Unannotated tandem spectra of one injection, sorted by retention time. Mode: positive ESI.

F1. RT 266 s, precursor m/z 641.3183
strong (>30%): 301.1541 429.1642 516.2364 517.2347 641.3167
medium (5-30%): 87.0459 174.1110 185.1224 273.1581 302.1595 303.1354 328.1320 329.1455 338.1631 367.1655 401.1787 413.1694 431.1825

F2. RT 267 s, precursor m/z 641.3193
strong (>30%): 301.1545 516.2321 641.3223
medium (5-30%): 211.1358 287.1396 302.1610 304.1293 328.1347 329.1395 355.1544 413.1666 429.1665 430.1633 431.1805 516.1718 517.2365 518.2408 639.3223

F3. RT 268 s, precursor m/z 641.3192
strong (>30%): 301.1597 429.1572 516.2318 641.3187
medium (5-30%): 89.0568 121.0625 242.1378 289.1295 299.8712 302.1592 328.1428 345.1786 401.1685 413.1832 431.1762 498.2177 517.2367 639.2916

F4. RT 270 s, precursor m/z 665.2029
strong (>30%): 323.0879
medium (5-30%): 221.0570 235.0773 236.0795 237.0539 263.0666 264.0746 265.0482 280.0674 293.0469 307.1256 308.0666 323.1847 361.7277 465.1497 648.1964 648.2412 663.3607

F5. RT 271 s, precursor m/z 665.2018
strong (>30%): 323.0878
medium (5-30%): 133.0993 137.1299 177.0911 207.0651 242.0932 321.0821 324.1018 325.1052 348.1744 368.2285 381.2702 383.0924 417.0084 437.3195 481.2937 527.3394 596.2172

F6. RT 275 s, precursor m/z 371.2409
strong (>30%): 371.2355
medium (5-30%): 110.0674 113.0561 149.0805 167.1097 179.0215 213.1367 242.1062 243.9261 271.1219 271.2080 291.1472 309.1618 311.2162 353.2377 355.1904 358.1298 369.2475

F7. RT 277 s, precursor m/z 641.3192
strong (>30%): 429.1631 516.2341 517.2313 641.3165
medium (5-30%): 242.1405 285.1219 288.1360 301.1567 302.1566 303.1605 328.1418 401.1660 431.1815 623.3063 639.3178 639.7405
weak (<5%): 299.1413 313.2855

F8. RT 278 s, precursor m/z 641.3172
strong (>30%): 301.1527 429.1685 516.2307 641.3176
medium (5-30%): 133.0842 256.1552 257.1314 302.1540 303.1324 304.1331 328.1411 430.1725 431.1833 517.2391 518.2388 638.3054 638.4475 639.2968

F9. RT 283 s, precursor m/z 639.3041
strong (>30%): 301.1558 429.1628 639.3034
medium (5-30%): 194.1196 257.1229 273.1525 321.1440 328.1418 383.1583 431.1771 432.1882 516.2491 517.2512 611.3363 613.3278 621.4694 636.3765 637.2919

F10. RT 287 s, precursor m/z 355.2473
strong (>30%): 355.2452
medium (5-30%): 79.0509 116.0628 121.0202 121.0613 133.0620 185.1346 187.1451 189.0418 213.1647 218.8740 253.0324 263.2445 303.2339 308.2216 333.1462 337.1837 339.2418

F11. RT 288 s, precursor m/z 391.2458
strong (>30%): 391.2436
medium (5-30%): 83.0856 85.0692 113.0959 131.0849 162.0954 178.1697 202.1238 211.1678 215.1414 237.2143 241.8355 272.1339 287.2016 293.1851 347.1110 347.3225 375.2406

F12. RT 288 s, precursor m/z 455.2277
strong (>30%): 455.2289
medium (5-30%): 109.1020 127.1461 171.1133 217.1156 270.1937 305.0284 335.1813 349.2284 395.2058 395.2312 417.2668 417.3076 426.9145 437.3351 453.1912 453.2421 453.2836

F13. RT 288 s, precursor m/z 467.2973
strong (>30%): 467.2970
medium (5-30%): 105.0650 130.0707 133.1003 168.0616 185.1316 199.1481 213.1527 285.1516 285.1738 292.1211 305.2477 321.1455 346.1249 368.3193 411.2476 465.2117 465.2811

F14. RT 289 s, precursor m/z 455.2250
strong (>30%): 455.2281
medium (5-30%): 85.0628 147.1153 159.0809 169.1101 197.0981 213.1330 269.1707 335.1877 339.7491 385.2641 393.1970 401.3012 413.1760 419.3173 437.3001 453.2463 453.2793

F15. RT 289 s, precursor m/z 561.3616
strong (>30%): 561.3553
medium (5-30%): 130.0849 143.0897 152.9965 155.1016 165.0841 175.1479 203.1000 241.1367 313.1766 347.2538 420.2193 451.3207 485.2291 553.3517 558.4094 559.2949 559.3237

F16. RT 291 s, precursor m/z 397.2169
strong (>30%): 397.2198
medium (5-30%): 84.0795 115.9575 123.1142 125.0914 142.0800 155.0981 219.1421 243.2125 299.2497 307.1718 313.2451 337.1962 367.9954 377.3192 379.2396 395.2037 395.2791

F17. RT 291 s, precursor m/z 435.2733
strong (>30%): 435.2730
medium (5-30%): 82.0753 95.0836 105.0688 127.1124 135.0790 150.0243 169.1177 181.1209 185.1014 189.0233 195.0644 233.0682 234.1050 267.2074 351.2314 381.2020 410.8549

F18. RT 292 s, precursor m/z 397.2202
strong (>30%): 397.2199
medium (5-30%): 85.0639 109.1031 113.0967 115.9595 142.0778 159.0780 179.1079 188.0655 219.1460 224.1700 285.2274 299.9873 318.9995 337.2037 377.2050 381.2522 395.2311

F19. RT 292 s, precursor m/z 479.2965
strong (>30%): 479.2941
medium (5-30%): 133.1040 277.0089 392.7394 407.2639 477.2589
weak (<5%): 81.0686 111.0808 124.9876 149.0969 167.1444 299.1085 311.1743 337.1678 362.1585 427.2539 443.3153 477.3037

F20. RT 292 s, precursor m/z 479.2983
strong (>30%): 479.2946
medium (5-30%): 102.0543 165.0883 175.1075 186.0096 187.1122 187.1472 196.8860 236.1777 277.2211 281.1705 361.2404 448.5365 459.3420 461.2585 461.3037 476.2924 477.3235

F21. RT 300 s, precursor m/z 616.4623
strong (>30%): 117.0889 131.0691 133.0843 228.9068 233.1712 243.9392 246.9243 393.9697 539.9992 599.4409 616.4688
medium (5-30%): 175.1320 204.0891 212.9170 254.9247 287.9540 289.9361 331.9539

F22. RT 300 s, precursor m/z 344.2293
strong (>30%): 121.0638 135.1156 269.1897
medium (5-30%): 122.0662 133.0984 147.0786 149.1296 161.0944 161.1284 163.1484 173.0954 217.1603 270.1936 297.2209 298.2263 307.2008 325.2161 326.2159

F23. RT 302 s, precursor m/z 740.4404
strong (>30%): 397.2278 740.4487
medium (5-30%): 89.0612 95.0843 133.0896 135.0498 147.0744 154.9335 276.1998 355.1278 363.2924 429.1895 482.2649 541.3567 587.2375 656.2230 657.2352 708.3483

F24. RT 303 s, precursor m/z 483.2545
strong (>30%): 483.2567
medium (5-30%): 81.0689 132.0819 141.0549 151.1130 162.1105 183.0859 191.1058 206.0931 209.1142 227.1809 313.1576 431.3153 447.2565 466.2955 474.1191 481.2059 481.2830

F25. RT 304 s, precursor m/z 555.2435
strong (>30%): 553.2564 555.2458
medium (5-30%): 145.1021 157.0999 160.0652 171.1370 230.1246 233.1508 236.1211 363.2355 375.1849 433.2302 442.9992 443.1979 493.2332 499.3886 519.9631 553.3267

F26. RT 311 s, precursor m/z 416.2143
strong (>30%): 119.0843
medium (5-30%): 120.0885 135.0793

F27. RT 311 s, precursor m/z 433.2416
strong (>30%): 119.0846 135.0793
medium (5-30%): 107.0838 120.0886 133.0665 136.0876 281.1350 369.1397 387.1532 388.1498 405.1603 415.2149 416.2121 417.2176 428.1744
weak (<5%): 222.9723 240.9905 423.1824

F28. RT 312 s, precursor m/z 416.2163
strong (>30%): 119.0845
medium (5-30%): 107.0818 111.0412 120.0869 129.0535 135.0796
weak (<5%): 133.0631 416.2141

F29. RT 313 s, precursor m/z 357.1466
strong (>30%): 357.1436
medium (5-30%): 97.1042 119.0855 123.0791 153.0351 166.0846 177.1671 199.0516 217.1265 221.1309 235.1319 255.1270 278.2130 310.0996 314.1830 321.2431 337.2932 355.2575

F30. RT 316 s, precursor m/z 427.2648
strong (>30%): 285.2431
medium (5-30%): 95.0836 109.1039 211.2085 216.0611 254.2474 271.2081 286.2376 287.2503 365.2181 408.2558 427.2700
weak (<5%): 83.0864 111.1205 129.0690 155.0163 249.1566 409.2660

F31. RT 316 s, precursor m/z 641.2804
strong (>30%): 199.1494 579.2729 581.2578 639.2935 641.2811
medium (5-30%): 119.0823 171.1113 178.1722 257.1900 259.1707 261.0251 311.1830 313.2662 461.2239 519.2630 521.2514 580.2844 622.4561

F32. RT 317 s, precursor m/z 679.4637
strong (>30%): 679.4600
weak (<5%): 149.0068 168.0506 185.0365 244.8652 253.1585 335.1644 351.1332 387.1526 409.6845 441.1795 450.2018 557.3128 564.1357 595.3248 670.4164 671.3855 676.3434

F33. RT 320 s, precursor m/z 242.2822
strong (>30%): 242.2848
medium (5-30%): 85.0986 95.0838 113.1309 182.1101 223.2133 229.1628
weak (<5%): 124.0750 144.0608

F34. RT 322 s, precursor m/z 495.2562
strong (>30%): 495.2585
medium (5-30%): 97.0701 119.0838 133.0977 155.0129 175.1491 222.9726 295.1924 325.2755 365.1530 375.2133 377.1880 419.1730 433.2292 435.2316 456.4103 460.3604 493.3117

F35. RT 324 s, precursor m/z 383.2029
strong (>30%): 383.2021
medium (5-30%): 109.0978 183.0724 186.1194 203.1377 206.1223 215.0900 219.1723 232.1278 235.1338 242.0954 251.1063 265.0785 289.2574 312.8684 319.2455 323.1788 345.2401

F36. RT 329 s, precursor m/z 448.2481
strong (>30%): 383.1521 448.2542
medium (5-30%): 123.1214 132.0096 160.0441 171.1203 186.0058 240.9806 269.9808 273.1680 365.1447 401.1779 402.2481 403.2046 419.1764 426.1461 439.2047 442.1941

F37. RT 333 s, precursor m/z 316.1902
strong (>30%): 86.0946 135.0420 316.1938
medium (5-30%): 81.0686 112.0722 113.0849 121.0627 136.0486 154.1199 159.0811 165.0424 201.1647 273.8804 276.1911 281.2501 297.2419 314.1876 314.2389

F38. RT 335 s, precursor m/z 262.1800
strong (>30%): 229.1449 244.1712 262.1816
medium (5-30%): 188.1067 245.1718
weak (<5%): 143.0266 146.0579 160.0739 164.8014 172.0761 174.0884 201.1094 203.1839 214.1220 215.0032 225.1610

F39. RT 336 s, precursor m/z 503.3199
strong (>30%): 503.3181
medium (5-30%): 201.1623
weak (<5%): 119.0840 145.0990 159.1156 199.1698 202.1674 275.1998 309.2336 311.2259 315.2456 422.1370 440.1563 441.1584 459.1663 469.3092 497.1688 501.3902

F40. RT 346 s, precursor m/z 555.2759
strong (>30%): 555.2817
medium (5-30%): 89.0585 117.0695 124.9395 133.0987 159.1178 171.0775 256.1663 272.2089 412.3257 435.2369 439.3402 468.2022 512.8249 535.3915 552.2913 552.8167 553.2708

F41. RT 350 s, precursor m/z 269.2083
strong (>30%): 269.2079
medium (5-30%): 95.0842 101.0613 109.0984 151.1437
weak (<5%): 79.0511 98.9726 138.9262 140.9233 200.1973

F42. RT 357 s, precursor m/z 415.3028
strong (>30%): 415.2985
medium (5-30%): 85.0667 107.0864 115.0355 131.0818 135.0779 135.1089 158.0979 177.1675 181.2126 189.1295 195.1602 221.2001 269.0535 287.2474 301.2489 313.2165 315.2372

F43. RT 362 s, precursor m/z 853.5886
strong (>30%): 853.5912
medium (5-30%): 793.3844
weak (<5%): 117.0885 161.0983 353.2870 385.1832 449.4031 493.2477 495.2548 516.3836 653.3552 733.3533 735.3851 773.4414 783.3798 794.4631 849.6465 850.6318

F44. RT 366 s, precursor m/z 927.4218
strong (>30%): 927.4221
medium (5-30%): 807.3719 867.4017 868.4092 923.5786 925.4351 925.5562
weak (<5%): 145.0993 155.0820 167.0859 291.2329 305.2292 477.3158 507.2703 567.2972 923.4329 923.4607 924.4534

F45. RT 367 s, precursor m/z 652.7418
strong (>30%): 89.0577 133.0844 177.1117 221.1381 247.2064 291.2297 650.7490 652.7370
medium (5-30%): 85.0994 87.0439 144.0729 165.0889 188.1046 407.2064 451.2291 495.2575 645.7315 651.0837

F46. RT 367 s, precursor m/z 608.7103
strong (>30%): 89.0576 133.0842 177.1112 247.2018
medium (5-30%): 85.0991 87.0426 166.0890 168.1044 243.1526 254.1438 276.1573 291.2301 407.2000 451.2295 549.2961 551.2800 569.3064 608.7114

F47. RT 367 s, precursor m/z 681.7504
strong (>30%): 89.0588 121.0624 133.0839 177.1121 291.2364 495.2637 679.4537 680.0944 681.7478
medium (5-30%): 87.0413 144.0754 166.0861 185.0227 221.1372 407.2031 451.2295 675.0908 676.0721

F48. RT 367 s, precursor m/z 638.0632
strong (>30%): 85.0986 89.0584 133.0848 166.0903 177.1113 247.2055 407.2007 451.2317 636.0729 638.0626
medium (5-30%): 121.0624 188.1011 210.1177 221.1392 254.1446 265.1523 333.2191 636.4030

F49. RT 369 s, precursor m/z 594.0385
strong (>30%): 89.0582 133.0850 177.1115 594.0318
medium (5-30%): 87.0420 121.0639 127.1455 144.0769 165.0889 166.0903 188.1046 210.1162 221.1381 247.2052 291.2326 407.2030 451.2299 588.0220

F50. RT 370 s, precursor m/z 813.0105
strong (>30%): 810.5317 811.0339 813.0122
medium (5-30%): 89.0583 124.0803 131.0681 133.0852 175.0930 177.1104 221.1384 243.1519 247.2027 265.1655 291.2310 451.2272 805.0013
weak (<5%): 87.0419 155.0969

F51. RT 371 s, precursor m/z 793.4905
strong (>30%): 133.0846 791.0007 791.4984
medium (5-30%): 87.0425 89.0584 121.0639 144.0759 166.0905 177.1128 221.1381 227.1988 243.1530 247.2051 291.2303 335.2562 451.2311 782.9825 790.4718

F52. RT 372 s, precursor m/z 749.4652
strong (>30%): 746.9725 747.4756
medium (5-30%): 87.0424 89.0587 131.0686 133.0845 177.1117 199.1253 221.1380 227.2026 243.1529 247.2037 265.1641 291.2311 738.4576 738.9607
weak (<5%): 124.0794 166.0908

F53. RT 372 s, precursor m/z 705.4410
strong (>30%): 89.0582 133.0847 177.1119 227.1993 702.9453 703.4471
medium (5-30%): 87.0427 121.0628 131.0691 165.0915 199.1229 221.1383 247.2057 265.1631 291.2323 451.2310 694.4292 702.5013

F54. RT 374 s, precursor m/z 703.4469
strong (>30%): 89.0583 133.0853 227.1998 703.4486
medium (5-30%): 121.0642 165.0913 177.1120 221.1390 228.2025 247.2044 291.2308 407.2027 685.4651 694.4356 694.9342 700.4669 700.9697 701.4709

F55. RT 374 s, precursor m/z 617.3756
strong (>30%): 227.1999 614.4467 614.8945 617.3716
medium (5-30%): 89.0585 133.0843 177.1119 199.1246 221.1384 228.2021 243.1532 247.2040 291.2293 597.4195 606.3799 606.8820 615.3947 615.4519

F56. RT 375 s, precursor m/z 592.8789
strong (>30%): 89.0583 133.0847 177.1110 227.2008 592.8789
medium (5-30%): 85.1004 121.0616 124.0796 165.0872 221.1360 247.2034 291.2307 495.2595 584.3660 584.8682 590.3586 590.9058 591.3417

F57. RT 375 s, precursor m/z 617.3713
strong (>30%): 227.1998 614.4478 614.8940 617.3698
medium (5-30%): 87.0427 89.0588 121.0642 133.0853 177.1119 221.1371 228.2023 247.2039 291.2321 597.4235 598.4225 606.3761 615.3967 615.4470

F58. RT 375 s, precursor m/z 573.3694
strong (>30%): 227.2000
medium (5-30%): 89.0582 133.0841 165.0905 177.1118 199.1255 221.1390 228.2034 553.3934 554.3946 562.3478 570.4219 570.8627 571.3646 571.4244
weak (<5%): 124.0808 243.1506 247.2039

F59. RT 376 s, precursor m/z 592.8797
strong (>30%): 89.0587 133.0854 177.1132 227.1972 247.2064 584.3718 589.3557 590.3625 591.3519 592.8789
medium (5-30%): 121.0619 165.0908 199.1259 221.1386 291.2326 521.2906 584.8674 590.9106

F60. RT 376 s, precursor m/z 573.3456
strong (>30%): 227.1997 573.3451
medium (5-30%): 89.0588 133.0856 177.1106 221.1350 228.2036 553.3969 554.3920 562.3509 562.8543 570.4229 570.8658 571.3659 571.4252
weak (<5%): 121.0636 155.0979 291.2305

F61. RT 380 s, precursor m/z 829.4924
strong (>30%): 829.4933
medium (5-30%): 771.4872
weak (<5%): 103.0365 133.0873 199.0900 305.2501 350.2040 389.1837 433.2041 507.2806 685.3780 743.3799 772.4865 773.4930 825.4300 825.5414 826.5388 827.5319

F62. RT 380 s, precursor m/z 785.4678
strong (>30%): 785.4662
medium (5-30%): 727.4643
weak (<5%): 133.0851 165.0924 171.1118 282.2303 345.1516 699.3674 700.3498 723.3517 728.4626 729.4582 781.3920 781.5114 782.4042 782.5142 783.4049 783.5201

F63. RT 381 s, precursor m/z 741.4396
strong (>30%): 741.4398
medium (5-30%): 683.4336 738.3741
weak (<5%): 89.0578 121.0642 185.0426 597.3229 655.3286 679.3593 684.4361 685.4628 705.4357 737.3737 737.4770 738.4421 738.4971 739.3860 739.4216

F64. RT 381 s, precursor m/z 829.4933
strong (>30%): 829.4944
medium (5-30%): 771.4839 825.4166 825.5421
weak (<5%): 89.0627 177.1186 183.0978 247.2065 248.2099 581.2769 743.4067 744.3741 772.4695 772.5260 826.4315 826.5494 827.0194 827.5381

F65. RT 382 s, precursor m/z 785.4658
strong (>30%): 785.4669
medium (5-30%): 663.3326 723.3459 727.4592 783.3785
weak (<5%): 89.0587 103.0375 131.0685 133.0840 281.2208 724.3533 727.3901 728.4704 781.3881 781.4345 781.5101 782.4067 782.5305

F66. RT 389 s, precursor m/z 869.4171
strong (>30%): 867.4270 869.4126
medium (5-30%): 155.0802 169.1052 181.0988 195.1173 247.2062 307.2430 629.3222 689.3629 749.3820 807.4109 809.3921 810.3859 810.4232 865.5037 866.4642 867.4897

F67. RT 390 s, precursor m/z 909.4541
strong (>30%): 909.4481
medium (5-30%): 489.3062 609.3365 611.3910 669.3638 730.3788 789.4037 849.4166 907.5363
weak (<5%): 179.1011 187.1440 277.2462 449.3790 669.1408 729.3588 729.4012 761.8741 854.5317

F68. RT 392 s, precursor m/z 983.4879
strong (>30%): 981.5037 983.4881
medium (5-30%): 455.3319 544.3140 623.3611 681.3991 683.3719 741.4032 743.3962 801.4520 803.4070 860.5078 863.4436 921.4915 923.4647 924.4830 980.5461
weak (<5%): 742.4323

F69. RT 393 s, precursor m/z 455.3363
strong (>30%): 455.3306
medium (5-30%): 128.1142 163.1111 174.1151 219.0914 363.2818 428.7899 437.3383 453.3071
weak (<5%): 136.0629 151.0715 171.1181 277.2082 295.3178 297.1750 329.2800 397.1961 417.2378

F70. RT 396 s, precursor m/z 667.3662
strong (>30%): 667.3662
medium (5-30%): 168.1094 189.1653 221.1398 273.2208 285.2591 305.2513 427.2822 487.3112 547.3285 548.3231 605.3761 607.3481 608.3536 654.0720 663.4807 664.3693 665.3926

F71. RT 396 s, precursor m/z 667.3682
strong (>30%): 667.3726
medium (5-30%): 87.0466 133.0880 147.1177 277.2219 291.2012 487.3071 545.3456 547.3201 607.3522 608.3481 609.3792 656.3873 664.3621 665.3845 665.4745
weak (<5%): 162.1333 606.3733

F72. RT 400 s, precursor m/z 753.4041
strong (>30%): 753.4036
medium (5-30%): 453.3001 513.3276 573.3448 633.3555 693.3762 694.3900 751.4303
weak (<5%): 89.0588 133.0948 203.1757 574.3380 631.3815 634.3616 692.4160 750.4089 750.4756 751.5308

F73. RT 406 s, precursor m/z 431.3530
strong (>30%): 151.0737 431.3559
medium (5-30%): 83.0833 95.0741 123.0785 132.0910 134.0238 136.0288 152.9822 157.0004 177.0965 192.1080 217.1228 269.1928 291.1796 399.2504 413.3273
weak (<5%): 192.0698

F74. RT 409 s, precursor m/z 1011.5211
strong (>30%): 1011.5161
medium (5-30%): 711.4012 771.4351 831.4446 832.4623 891.4544 949.5194 951.5004 1007.5110 1008.5320 1009.5349 1009.6446
weak (<5%): 145.0979 171.1192 651.3739 892.4767 952.5037 953.4822

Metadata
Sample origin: Homo sapiens
Mass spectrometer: maXis
Study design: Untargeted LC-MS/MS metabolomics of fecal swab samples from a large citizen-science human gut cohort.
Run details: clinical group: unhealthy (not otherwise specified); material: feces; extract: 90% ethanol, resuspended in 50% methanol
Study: AmericanGut3K dataset
